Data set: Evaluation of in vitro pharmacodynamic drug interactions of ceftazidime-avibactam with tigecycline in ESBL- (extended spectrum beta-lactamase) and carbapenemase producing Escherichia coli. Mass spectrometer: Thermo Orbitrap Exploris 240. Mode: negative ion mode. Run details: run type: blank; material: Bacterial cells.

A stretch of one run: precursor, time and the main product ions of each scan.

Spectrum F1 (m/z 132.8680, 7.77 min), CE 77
132.8681 999
59.3932 46
65.7398 44
85.4710 44
49.2264 39
77.9467 37

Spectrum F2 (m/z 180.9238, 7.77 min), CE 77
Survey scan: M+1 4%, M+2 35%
83.0251 999
180.9247 141
41.0146 116
64.9385 100

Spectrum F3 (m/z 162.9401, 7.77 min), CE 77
61.9885 999
95.1732 164

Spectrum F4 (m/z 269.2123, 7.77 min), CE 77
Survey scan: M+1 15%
269.2129 999
79.4559 201

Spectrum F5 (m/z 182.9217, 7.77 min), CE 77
83.0253 999
114.9208 196
182.9212 125
155.1279 114
152.0189 105

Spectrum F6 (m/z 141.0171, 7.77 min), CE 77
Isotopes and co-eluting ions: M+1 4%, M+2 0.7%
59.0139 999
141.0170 11

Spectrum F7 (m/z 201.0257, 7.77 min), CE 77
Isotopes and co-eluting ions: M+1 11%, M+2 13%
59.0139 999
157.0360 61
201.0254 50

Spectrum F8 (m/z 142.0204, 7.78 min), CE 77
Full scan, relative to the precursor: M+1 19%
60.0173 999
59.0140 915
53.9865 181
85.0945 167
98.9456 163

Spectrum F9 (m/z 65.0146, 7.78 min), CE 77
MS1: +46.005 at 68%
65.0146 999
43.1949 62

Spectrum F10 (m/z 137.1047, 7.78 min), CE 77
137.1049 999
94.9811 163
88.9726 140

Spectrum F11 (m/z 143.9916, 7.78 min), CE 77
61.9884 999
60.6365 127
103.6377 120
105.5462 114
60.6287 95

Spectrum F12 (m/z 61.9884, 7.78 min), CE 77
61.9885 999
45.9935 65

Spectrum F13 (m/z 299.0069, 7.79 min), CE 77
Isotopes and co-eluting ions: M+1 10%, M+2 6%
59.0140 999
217.0038 567
174.9935 455
56.9905 260
265.3174 257
148.8535 246
287.0336 213

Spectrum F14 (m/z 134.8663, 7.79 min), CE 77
134.8657 999
86.2341 44
86.2265 35
60.1560 33

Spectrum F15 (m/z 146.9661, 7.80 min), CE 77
61.9885 999
45.9936 34
146.9661 13

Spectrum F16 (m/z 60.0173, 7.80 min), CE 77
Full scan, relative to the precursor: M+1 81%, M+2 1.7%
60.0173 999
59.0139 6

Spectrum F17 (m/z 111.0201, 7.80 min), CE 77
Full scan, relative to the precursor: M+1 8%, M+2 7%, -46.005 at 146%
41.9987 999
111.0204 677
94.7510 203
47.3656 201
79.2168 196

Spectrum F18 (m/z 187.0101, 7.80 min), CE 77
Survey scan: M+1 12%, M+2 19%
59.0140 999
115.6213 689
42.6114 575
55.1439 560
147.6147 546
73.2219 526
155.1780 519

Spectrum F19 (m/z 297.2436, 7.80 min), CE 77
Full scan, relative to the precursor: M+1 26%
297.2432 999
197.9446 331

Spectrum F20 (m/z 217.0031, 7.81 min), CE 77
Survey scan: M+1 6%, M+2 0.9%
59.0139 999
174.9927 318
217.0030 147
132.9822 13

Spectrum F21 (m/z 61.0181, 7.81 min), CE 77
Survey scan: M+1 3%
61.0181 999
53.9120 5

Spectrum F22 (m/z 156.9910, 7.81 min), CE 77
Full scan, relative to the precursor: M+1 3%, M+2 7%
59.0139 999
88.0693 33
76.9334 31

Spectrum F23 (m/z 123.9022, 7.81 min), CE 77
123.9021 999
54.5830 79
46.5926 79

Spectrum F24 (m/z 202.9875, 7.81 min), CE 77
59.0139 999
174.9930 61
56.0605 40
132.9498 38

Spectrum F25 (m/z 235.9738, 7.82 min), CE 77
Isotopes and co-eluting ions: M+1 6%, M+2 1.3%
59.0139 999
191.9845 57
155.0109 49
66.0310 48
216.8033 47

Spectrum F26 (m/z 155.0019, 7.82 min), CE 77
109.4544 999
61.8642 966
48.6988 839
62.9178 812

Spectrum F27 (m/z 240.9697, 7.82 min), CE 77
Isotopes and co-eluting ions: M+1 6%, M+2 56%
59.0139 999
58.9497 117
145.2078 114

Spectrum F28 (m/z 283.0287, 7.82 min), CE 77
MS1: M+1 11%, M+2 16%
59.0141 999
201.0254 492
59.0105 221

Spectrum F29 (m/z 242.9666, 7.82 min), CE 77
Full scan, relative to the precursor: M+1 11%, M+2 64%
59.0139 999
80.0190 171
177.7870 168
63.6056 160
114.8199 154

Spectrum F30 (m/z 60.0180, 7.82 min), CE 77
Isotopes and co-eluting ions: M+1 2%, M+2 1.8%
60.0173 999
59.0140 5
